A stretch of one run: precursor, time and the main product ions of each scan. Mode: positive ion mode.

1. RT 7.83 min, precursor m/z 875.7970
209.129 ... 100
481.108 ... 84
301.210 ... 66
597.477 ... 62
226.167 ... 37
597.451 ... 34
417.340 ... 34
577.423 ... 30
859.658 ... 29
801.609 ... 29

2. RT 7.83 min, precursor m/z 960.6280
367.079 ... 100
395.076 ... 90
154.088 ... 34
377.325 ... 32
548.162 ... 27
409.096 ... 27
635.489 ... 25
599.503 ... 23
357.206 ... 23
395.055 ... 22

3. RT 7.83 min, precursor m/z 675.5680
337.263 ... 100
337.278 ... 100
338.278 ... 69
599.504 ... 47
337.233 ... 42
617.514 ... 39
393.271 ... 27
263.239 ... 22
264.240 ... 21
91.053 ... 21

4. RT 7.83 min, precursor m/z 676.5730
337.275 ... 100
337.242 ... 18
338.280 ... 13
379.288 ... 12
393.259 ... 12
175.149 ... 10
397.295 ... 10
263.236 ... 9
617.511 ... 8
599.489 ... 8

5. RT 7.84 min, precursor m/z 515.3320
403.200 ... 100
515.335 ... 58
459.259 ... 52
347.138 ... 23
443.476 ... 15
477.317 ... 12
405.203 ... 10
269.050 ... 9
348.151 ... 8
455.281 ... 8

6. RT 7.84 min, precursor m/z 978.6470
395.074 ... 100
548.154 ... 42
367.087 ... 32
368.089 ... 29
377.319 ... 28
369.092 ... 25
566.180 ... 25
520.166 ... 21
538.326 ... 19
503.137 ... 19

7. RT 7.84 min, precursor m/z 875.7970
481.102 ... 100
595.436 ... 28
377.320 ... 25
858.674 ... 25
481.129 ... 21
161.131 ... 19
232.097 ... 16
597.504 ... 15
237.235 ... 15
687.502 ... 14

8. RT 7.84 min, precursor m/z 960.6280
395.077 ... 100
367.080 ... 71
396.077 ... 27
567.174 ... 20
377.327 ... 19
394.313 ... 11
154.088 ... 11
341.105 ... 10
601.530 ... 9
170.997 ... 8

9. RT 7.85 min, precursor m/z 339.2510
298.081 ... 100
171.047 ... 70
297.077 ... 69
167.090 ... 28
297.060 ... 24
301.129 ... 20
302.072 ... 16
107.089 ... 15
301.069 ... 15
299.165 ... 14

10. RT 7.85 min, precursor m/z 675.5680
337.272 ... 100
135.118 ... 19
599.496 ... 14
245.226 ... 12
393.257 ... 11
397.291 ... 10
337.231 ... 10
263.238 ... 9
133.100 ... 9
338.269 ... 9

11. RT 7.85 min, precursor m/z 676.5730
337.267 ... 100
338.271 ... 18
599.503 ... 17
265.251 ... 9
339.275 ... 7
339.295 ... 7
617.512 ... 7
81.068 ... 7
263.243 ... 6
119.084 ... 5

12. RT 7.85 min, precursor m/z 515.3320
515.328 ... 100
331.156 ... 89
276.272 ... 80
182.102 ... 72
459.294 ... 71
403.195 ... 56
477.332 ... 56
405.213 ... 46
119.088 ... 40
461.313 ... 37

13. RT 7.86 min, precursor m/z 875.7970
481.108 ... 100
482.121 ... 50
320.231 ... 36
681.469 ... 32
671.469 ... 29
593.448 ... 20
597.488 ... 20
197.129 ... 19
439.035 ... 18
291.219 ... 16

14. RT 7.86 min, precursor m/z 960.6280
395.077 ... 100
367.081 ... 35
548.156 ... 21
918.825 ... 20
247.197 ... 15
311.225 ... 14
699.367 ... 12
367.068 ... 11
337.261 ... 11
520.160 ... 11

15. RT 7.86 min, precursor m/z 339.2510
297.079 ... 100
298.086 ... 38
325.068 ... 23
269.087 ... 20
93.068 ... 18
298.074 ... 17
302.074 ... 17
79.052 ... 16
299.092 ... 13
299.077 ... 11

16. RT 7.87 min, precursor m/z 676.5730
337.273 ... 100
338.284 ... 28
152.151 ... 14
599.500 ... 9
135.117 ... 8
379.286 ... 8
60.048 ... 8
380.284 ... 8
369.198 ... 8
123.115 ... 8

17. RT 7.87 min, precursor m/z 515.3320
276.269 ... 100
387.205 ... 39
334.355 ... 34
388.215 ... 32
515.331 ... 32
169.118 ... 28
476.338 ... 22
403.202 ... 20
462.286 ... 20
461.276 ... 13

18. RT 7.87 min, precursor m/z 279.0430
201.048 ... 100
201.080 ... 6
115.037 ... 5
202.049 ... 5
135.120 ... 4

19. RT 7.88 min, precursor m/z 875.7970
481.104 ... 100
615.490 ... 20
577.426 ... 17
587.354 ... 15
558.301 ... 14
580.435 ... 13
597.446 ... 13
482.136 ... 13
482.112 ... 13
406.224 ... 12

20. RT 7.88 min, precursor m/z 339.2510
297.071 ... 100
298.081 ... 29
227.140 ... 17
301.076 ... 16
323.267 ... 11
273.147 ... 11
299.322 ... 10
211.076 ... 10
325.077 ... 8
253.088 ... 7

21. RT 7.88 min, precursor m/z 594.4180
377.319 ... 100
378.321 ... 38
218.080 ... 35
293.223 ... 18
283.238 ... 15
253.194 ... 14
252.187 ... 14
251.178 ... 13
533.408 ... 12
125.130 ... 7

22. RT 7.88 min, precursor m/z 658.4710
377.321 ... 100
251.175 ... 29
136.062 ... 24
282.106 ... 22
378.329 ... 18
282.089 ... 16
293.234 ... 9
183.136 ... 8
284.123 ... 8
379.320 ... 7

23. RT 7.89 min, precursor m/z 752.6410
276.266 ... 100
530.492 ... 22
531.500 ... 15
272.265 ... 14
368.290 ... 13
277.271 ... 12
532.499 ... 11
273.260 ... 11
368.319 ... 10
259.248 ... 8

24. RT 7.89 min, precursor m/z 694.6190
276.265 ... 100
277.265 ... 20
256.260 ... 16
533.517 ... 16
259.236 ... 10
514.494 ... 9
294.273 ... 8
277.277 ... 7
516.501 ... 7
532.512 ... 6

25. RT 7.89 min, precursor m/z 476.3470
476.351 ... 100
458.338 ... 5
354.149 ... 2
429.279 ... 2
459.353 ... 1
431.313 ... 1
351.211 ... 1
133.083 ... 1
348.147 ... 1
270.147 ... 1

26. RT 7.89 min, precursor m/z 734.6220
241.190 ... 100
695.350 ... 54
421.169 ... 53
184.074 ... 49
565.450 ... 44
172.085 ... 41
346.236 ... 37
358.160 ... 34
689.432 ... 34
209.011 ... 31

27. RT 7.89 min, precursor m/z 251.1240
195.113 ... 100
157.103 ... 44
209.129 ... 41
237.165 ... 31
224.156 ... 24
128.063 ... 22
168.092 ... 20
211.261 ... 19
185.128 ... 18
145.106 ... 18

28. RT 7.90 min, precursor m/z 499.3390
499.340 ... 100
481.325 ... 17
236.159 ... 8
248.239 ... 7
426.280 ... 7
236.144 ... 6
147.080 ... 5
480.367 ... 4
280.240 ... 3
442.338 ... 3

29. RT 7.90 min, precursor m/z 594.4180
377.319 ... 100
378.322 ... 37
218.075 ... 27
251.178 ... 25
253.195 ... 13
293.223 ... 10
252.183 ... 9
283.241 ... 8
183.112 ... 6
534.413 ... 5

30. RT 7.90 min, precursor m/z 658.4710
377.319 ... 100
282.120 ... 32
136.063 ... 22
282.105 ... 21
378.334 ... 16
378.320 ... 13
293.222 ... 11
254.198 ... 8
438.145 ... 7
283.094 ... 7

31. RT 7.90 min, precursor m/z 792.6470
522.212 ... 100
146.973 ... 96
753.425 ... 96
757.596 ... 93
720.357 ... 91
537.306 ... 64
68.061 ... 57
176.074 ... 57
570.501 ... 54
773.568 ... 53

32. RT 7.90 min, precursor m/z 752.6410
276.268 ... 100
259.247 ... 27
530.484 ... 19
277.272 ... 13
294.284 ... 9
531.490 ... 8
272.264 ... 8
532.509 ... 7
533.507 ... 7
530.507 ... 6

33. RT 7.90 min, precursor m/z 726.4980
626.381 ... 100
685.430 ... 88
686.436 ... 68
375.298 ... 58
587.465 ... 40
293.226 ... 31
627.371 ... 29
682.492 ... 29
680.423 ... 23
688.443 ... 23

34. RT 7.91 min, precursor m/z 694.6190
276.269 ... 100
277.268 ... 20
256.269 ... 11
514.497 ... 10
256.254 ... 9
532.507 ... 8
207.221 ... 7
514.528 ... 6
516.513 ... 6
294.275 ... 5

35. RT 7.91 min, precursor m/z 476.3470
476.349 ... 100
265.154 ... 3
284.202 ... 2
458.349 ... 2
206.040 ... 2
458.324 ... 2
352.217 ... 2
414.280 ... 2
183.112 ... 1
409.345 ... 1

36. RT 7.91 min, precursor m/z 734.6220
410.310 ... 100
377.305 ... 88
184.068 ... 40
529.155 ... 32
297.190 ... 31
693.371 ... 23
183.121 ... 23
475.379 ... 21
725.092 ... 17
696.318 ... 14

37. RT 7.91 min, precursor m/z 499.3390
499.342 ... 100
236.149 ... 38
439.309 ... 32
481.368 ... 18
439.341 ... 11
363.301 ... 11
480.359 ... 10
459.337 ... 9
468.338 ... 9
237.152 ... 8

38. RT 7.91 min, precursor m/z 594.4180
377.319 ... 100
378.321 ... 35
218.077 ... 31
293.225 ... 16
251.178 ... 9
253.196 ... 8
379.323 ... 7
252.187 ... 7
294.233 ... 6
297.243 ... 5

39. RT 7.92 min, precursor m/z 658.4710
377.321 ... 100
378.329 ... 39
377.303 ... 32
282.111 ... 29
251.176 ... 29
136.056 ... 22
381.253 ... 21
282.126 ... 16
658.463 ... 13
378.313 ... 11

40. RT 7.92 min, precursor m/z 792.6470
792.656 ... 100
599.499 ... 41
145.103 ... 38
438.091 ... 36
599.294 ... 33
776.590 ... 30
750.379 ... 28
754.428 ... 28
163.160 ... 24
776.418 ... 23

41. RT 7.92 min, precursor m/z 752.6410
276.267 ... 100
530.495 ... 25
259.241 ... 15
262.118 ... 15
277.276 ... 14
272.258 ... 12
548.495 ... 10
532.505 ... 10
294.274 ... 10
720.593 ... 9

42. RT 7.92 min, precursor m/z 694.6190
276.263 ... 100
277.271 ... 16
256.261 ... 9
259.241 ... 9
514.507 ... 7
276.284 ... 7
532.500 ... 6
294.274 ... 4
474.309 ... 4
638.556 ... 4

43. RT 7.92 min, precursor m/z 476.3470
476.351 ... 100
458.344 ... 4
414.291 ... 3
159.119 ... 1
414.275 ... 1
399.279 ... 1
352.224 ... 1
413.898 ... 1
305.182 ... 1
292.166 ... 1

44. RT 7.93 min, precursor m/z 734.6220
184.073 ... 100
481.389 ... 52
700.554 ... 45
185.078 ... 27
665.621 ... 27
503.379 ... 26
564.230 ... 23
348.107 ... 20
549.247 ... 19
694.406 ... 19

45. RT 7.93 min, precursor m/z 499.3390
480.361 ... 100
236.147 ... 58
309.101 ... 27
490.787 ... 17
377.162 ... 16
417.126 ... 16
173.106 ... 16
460.349 ... 16
481.375 ... 16
481.329 ... 14

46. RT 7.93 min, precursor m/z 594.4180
377.321 ... 100
378.322 ... 42
218.078 ... 36
251.177 ... 26
293.221 ... 23
253.190 ... 10
252.181 ... 9
294.230 ... 8
183.117 ... 8
219.076 ... 7

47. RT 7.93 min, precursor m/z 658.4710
377.321 ... 100
282.117 ... 22
282.089 ... 20
136.058 ... 17
378.316 ... 12
377.236 ... 10
557.355 ... 8
228.167 ... 7
379.253 ... 6
207.074 ... 6

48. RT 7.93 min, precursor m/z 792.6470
475.372 ... 100
268.989 ... 77
288.072 ... 61
151.037 ... 59
509.402 ... 57
173.021 ... 53
657.394 ... 51
351.188 ... 49
528.096 ... 47
617.511 ... 47

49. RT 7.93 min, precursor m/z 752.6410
276.269 ... 100
530.487 ... 34
259.241 ... 21
277.268 ... 20
531.491 ... 12
509.343 ... 11
368.318 ... 9
197.093 ... 8
109.031 ... 7
184.074 ... 7

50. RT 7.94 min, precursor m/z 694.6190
276.268 ... 100
514.492 ... 24
532.506 ... 22
359.196 ... 19
256.269 ... 18
352.322 ... 15
277.272 ... 13
260.246 ... 12
515.499 ... 11
193.157 ... 10

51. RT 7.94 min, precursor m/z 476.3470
476.350 ... 100
413.292 ... 2
458.359 ... 2
458.331 ... 2
369.251 ... 1
413.263 ... 1
408.319 ... 1
199.143 ... 1
414.277 ... 1
414.301 ... 1

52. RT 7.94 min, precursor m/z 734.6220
184.070 ... 100
185.072 ... 96
716.568 ... 82
628.391 ... 80
682.571 ... 80
516.349 ... 68
419.255 ... 62
581.355 ... 56
696.375 ... 56
597.482 ... 50

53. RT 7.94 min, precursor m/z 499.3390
482.388 ... 100
499.346 ... 92
484.456 ... 91
481.355 ... 75
480.376 ... 51
236.146 ... 49
205.169 ... 45
391.341 ... 45
420.343 ... 43
102.130 ... 40

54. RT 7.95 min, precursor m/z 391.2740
267.178 ... 100
268.180 ... 95
211.146 ... 77
183.118 ... 77
267.168 ... 54
266.162 ... 49
377.315 ... 41
225.168 ... 29
209.130 ... 26
265.157 ... 25

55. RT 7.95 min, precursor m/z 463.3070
391.076 ... 100
435.323 ... 57
445.310 ... 31
433.311 ... 22
109.096 ... 17
405.298 ... 17
446.321 ... 16
369.278 ... 15
423.117 ... 15
265.160 ... 15

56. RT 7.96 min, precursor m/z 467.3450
435.319 ... 100
436.319 ... 92
241.194 ... 72
199.105 ... 54
300.200 ... 54
313.076 ... 48
187.110 ... 47
435.340 ... 45
395.291 ... 27
403.318 ... 26

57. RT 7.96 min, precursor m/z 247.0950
232.123 ... 100
223.146 ... 43
207.113 ... 42
209.143 ... 38
234.130 ... 38
167.090 ... 37
232.099 ... 30
157.100 ... 29
106.074 ... 29
192.090 ... 29

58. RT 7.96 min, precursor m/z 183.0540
141.982 ... 100
100.957 ... 62
155.084 ... 52
168.094 ... 37
104.959 ... 37
102.952 ... 23
172.086 ... 21
153.066 ... 20
140.988 ... 15
121.962 ... 12

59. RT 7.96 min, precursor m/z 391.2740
211.147 ... 100
267.173 ... 83
266.164 ... 74
183.117 ... 69
228.139 ... 68
249.162 ... 37
223.150 ... 34
265.153 ... 33
373.291 ... 33
247.145 ... 31

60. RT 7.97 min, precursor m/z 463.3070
435.316 ... 100
391.071 ... 95
433.275 ... 73
189.993 ... 47
369.268 ... 46
236.124 ... 37
309.184 ... 33
377.144 ... 27
423.149 ... 24
310.107 ... 23

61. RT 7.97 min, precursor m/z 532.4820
262.255 ... 100
484.444 ... 39
496.446 ... 26
468.449 ... 21
497.452 ... 19
263.257 ... 16
135.117 ... 16
514.448 ... 14
469.457 ... 13
252.239 ... 12

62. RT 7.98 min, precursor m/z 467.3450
435.326 ... 100
349.262 ... 29
427.284 ... 27
436.334 ... 25
328.196 ... 25
427.369 ... 24
436.306 ... 23
379.305 ... 22
240.130 ... 21
355.261 ... 21

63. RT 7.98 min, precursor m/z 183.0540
100.957 ... 100
168.086 ... 60
141.985 ... 54
140.072 ... 54
139.987 ... 45
145.098 ... 28
86.097 ... 28
118.971 ... 22
168.097 ... 22
144.989 ... 19

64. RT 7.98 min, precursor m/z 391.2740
293.230 ... 100
377.325 ... 84
266.162 ... 75
311.237 ... 73
374.292 ... 51
251.180 ... 51
267.174 ... 51
325.254 ... 45
211.144 ... 44
377.297 ... 43

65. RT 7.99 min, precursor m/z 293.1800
197.132 ... 100
237.169 ... 40
251.141 ... 40
185.136 ... 32
211.148 ... 30
237.157 ... 29
227.181 ... 26
225.165 ... 24
251.044 ... 24
136.114 ... 20

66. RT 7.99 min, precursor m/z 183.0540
155.087 ... 100
100.957 ... 68
141.979 ... 50
180.083 ... 18
125.000 ... 18
98.958 ... 18
168.095 ... 17
59.930 ... 13
170.104 ... 11
102.960 ... 11

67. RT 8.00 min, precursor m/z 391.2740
211.148 ... 100
377.317 ... 97
269.185 ... 67
293.230 ... 63
251.176 ... 58
311.240 ... 53
283.202 ... 50
163.145 ... 42
213.130 ... 39
323.244 ... 37

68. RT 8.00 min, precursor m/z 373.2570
251.180 ... 100
293.227 ... 76
183.114 ... 56
307.246 ... 33
252.188 ... 26
213.165 ... 25
253.196 ... 25
157.101 ... 20
237.163 ... 19
249.164 ... 15

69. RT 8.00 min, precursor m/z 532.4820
262.253 ... 100
493.327 ... 55
484.454 ... 46
468.456 ... 41
468.440 ... 35
250.257 ... 30
245.225 ... 26
252.228 ... 21
194.188 ... 20
494.338 ... 19

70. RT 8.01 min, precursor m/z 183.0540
100.956 ... 100
168.087 ... 32
141.983 ... 22
102.950 ... 18
167.085 ... 17
155.084 ... 17
101.959 ... 16
102.959 ... 13
167.032 ... 12
117.031 ... 7

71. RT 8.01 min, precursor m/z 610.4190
377.319 ... 100
234.073 ... 67
378.325 ... 29
293.226 ... 18
251.178 ... 13
253.197 ... 11
378.302 ... 8
252.182 ... 7
379.324 ... 6
294.229 ... 5

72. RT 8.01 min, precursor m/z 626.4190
377.319 ... 100
250.069 ... 83
378.329 ... 22
293.230 ... 16
251.179 ... 10
251.069 ... 10
626.419 ... 9
297.257 ... 9
252.185 ... 7
183.118 ... 7

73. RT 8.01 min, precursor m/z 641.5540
248.090 ... 100
377.316 ... 79
224.934 ... 44
268.085 ... 38
252.193 ... 28
439.235 ... 25
233.057 ... 24
254.200 ... 23
271.212 ... 21
269.235 ... 20

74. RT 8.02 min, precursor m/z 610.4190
377.321 ... 100
234.072 ... 52
378.324 ... 37
251.178 ... 16
252.188 ... 12
253.191 ... 9
294.231 ... 9
293.219 ... 9
234.129 ... 6
197.130 ... 5

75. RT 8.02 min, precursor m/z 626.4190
250.066 ... 100
377.320 ... 62
378.323 ... 27
251.181 ... 12
293.224 ... 12
251.073 ... 7
294.230 ... 6
307.240 ... 5
240.182 ... 5
125.134 ... 4

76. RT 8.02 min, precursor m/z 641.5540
248.093 ... 100
506.369 ... 84
377.313 ... 68
248.076 ... 67
499.458 ... 60
627.195 ... 53
486.064 ... 47
291.232 ... 43
600.354 ... 40
404.293 ... 34

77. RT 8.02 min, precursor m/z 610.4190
377.318 ... 100
234.073 ... 66
378.326 ... 52
253.190 ... 24
135.122 ... 14
251.179 ... 14
293.232 ... 14
595.470 ... 13
277.220 ... 12
355.227 ... 12

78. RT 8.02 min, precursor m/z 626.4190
250.069 ... 100
377.320 ... 75
293.227 ... 19
378.325 ... 12
251.179 ... 9
69.071 ... 8
253.194 ... 7
542.349 ... 7
251.068 ... 6
111.076 ... 5

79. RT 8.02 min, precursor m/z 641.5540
248.090 ... 100
351.250 ... 35
266.044 ... 21
206.110 ... 18
359.251 ... 17
377.325 ... 17
448.383 ... 16
253.197 ... 15
391.303 ... 14
582.426 ... 14

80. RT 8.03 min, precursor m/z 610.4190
377.317 ... 100
234.071 ... 77
251.177 ... 48
378.318 ... 41
555.343 ... 26
379.310 ... 20
243.012 ... 19
246.236 ... 18
83.082 ... 17
293.226 ... 16

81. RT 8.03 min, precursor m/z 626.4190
250.070 ... 100
377.320 ... 61
378.324 ... 25
251.178 ... 15
251.075 ... 11
293.231 ... 9
237.167 ... 6
294.228 ... 5
584.370 ... 5
379.320 ... 5

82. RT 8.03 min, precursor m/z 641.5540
248.095 ... 100
248.083 ... 75
352.261 ... 66
377.323 ... 52
268.080 ... 51
377.302 ... 48
283.260 ... 45
625.416 ... 31
294.225 ... 29
248.262 ... 28

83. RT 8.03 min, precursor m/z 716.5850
575.502 ... 100
576.506 ... 41
577.518 ... 24
576.482 ... 9
657.497 ... 7
578.527 ... 5
282.104 ... 3
574.496 ... 3
437.288 ... 3
381.263 ... 3

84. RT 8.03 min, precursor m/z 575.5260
418.325 ... 100
85.105 ... 48
95.080 ... 40
315.174 ... 38
483.324 ... 37
221.978 ... 34
151.154 ... 33
119.088 ... 31
541.354 ... 30
398.257 ... 27

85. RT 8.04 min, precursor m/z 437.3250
405.313 ... 100
267.195 ... 33
239.137 ... 20
281.185 ... 18
256.181 ... 17
373.282 ... 16
406.312 ... 15
313.219 ... 15
241.136 ... 14
420.363 ... 14

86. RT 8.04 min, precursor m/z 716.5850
575.502 ... 100
576.504 ... 42
577.507 ... 35
248.150 ... 4
676.391 ... 3
437.285 ... 2
381.271 ... 2
282.108 ... 2
564.390 ... 2

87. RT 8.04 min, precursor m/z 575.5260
306.283 ... 100
556.366 ... 65
163.150 ... 48
453.803 ... 45
263.242 ... 44
544.815 ... 42
67.057 ... 34
313.279 ... 34
306.263 ... 34
135.109 ... 30

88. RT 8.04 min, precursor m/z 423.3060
300.198 ... 100
318.355 ... 59
298.188 ... 57
367.309 ... 56
409.313 ... 55
249.163 ... 50
285.223 ... 45
147.114 ... 43
227.140 ... 41
159.081 ... 39

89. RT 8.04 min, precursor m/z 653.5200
373.229 ... 100
317.208 ... 79
318.209 ... 39
283.270 ... 25
356.279 ... 23
507.338 ... 23
314.281 ... 22
470.305 ... 21
642.992 ... 21
613.392 ... 19

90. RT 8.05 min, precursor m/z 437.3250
405.306 ... 100
379.292 ... 82
281.190 ... 76
373.280 ... 55
265.161 ... 50
81.075 ... 44
406.312 ... 36
405.331 ... 35
239.153 ... 35
295.165 ... 31

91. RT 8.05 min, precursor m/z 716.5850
575.503 ... 100
576.506 ... 38
577.521 ... 11
577.493 ... 6
575.634 ... 4
337.279 ... 3
441.312 ... 3
547.362 ... 3
381.261 ... 3
656.487 ... 3

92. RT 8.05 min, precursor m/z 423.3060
423.301 ... 100
268.185 ... 65
308.175 ... 46
299.207 ... 45
83.085 ... 38
281.185 ... 36
161.134 ... 29
281.226 ... 28
203.115 ... 28
363.311 ... 27

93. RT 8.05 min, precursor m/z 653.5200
373.242 ... 100
373.227 ... 91
317.206 ... 63
319.221 ... 56
144.088 ... 47
215.053 ... 30
145.108 ... 27
363.187 ... 27
375.241 ... 24
459.329 ... 24

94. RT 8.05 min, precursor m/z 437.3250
405.306 ... 100
406.320 ... 63
281.190 ... 48
147.110 ... 48
195.115 ... 47
407.305 ... 46
398.225 ... 37
408.278 ... 36
282.196 ... 33
406.304 ... 30

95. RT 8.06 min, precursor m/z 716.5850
575.505 ... 100
576.504 ... 40
577.515 ... 25
381.263 ... 3
283.113 ... 3
554.354 ... 3
578.503 ... 3
676.409 ... 2
436.292 ... 2
172.129 ... 2

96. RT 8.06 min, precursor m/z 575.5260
95.084 ... 100
245.229 ... 49
313.278 ... 44
175.141 ... 41
263.236 ... 34
306.281 ... 34
537.345 ... 34
204.098 ... 22
418.304 ... 21
544.383 ... 18

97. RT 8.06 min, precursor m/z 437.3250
405.318 ... 100
406.311 ... 42
407.294 ... 40
279.168 ... 40
276.189 ... 40
281.186 ... 35
353.256 ... 31
365.292 ... 24
187.113 ... 22
295.213 ... 21

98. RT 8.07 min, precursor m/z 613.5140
394.305 ... 100
277.214 ... 95
327.257 ... 72
149.137 ... 63
557.424 ... 53
595.472 ... 50
179.138 ... 46
337.267 ... 46
259.205 ... 45
463.357 ... 45

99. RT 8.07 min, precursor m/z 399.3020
381.317 ... 100
382.324 ... 55
331.217 ... 18
297.259 ... 16
276.261 ... 14
256.176 ... 14
255.169 ... 13
238.170 ... 9
345.273 ... 7
157.096 ... 7

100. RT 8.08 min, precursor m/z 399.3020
381.315 ... 100
259.129 ... 51
70.074 ... 42
195.120 ... 33
358.106 ... 29
384.355 ... 25
110.103 ... 21
367.074 ... 20
300.235 ... 17
283.175 ... 14

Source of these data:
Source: Lecanicillium psalliotae
Mass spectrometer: Xevo TQ MS
Strain: H35
Medium: brown rice
Project: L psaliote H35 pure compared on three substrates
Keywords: Hyperparasite fungi
MassIVE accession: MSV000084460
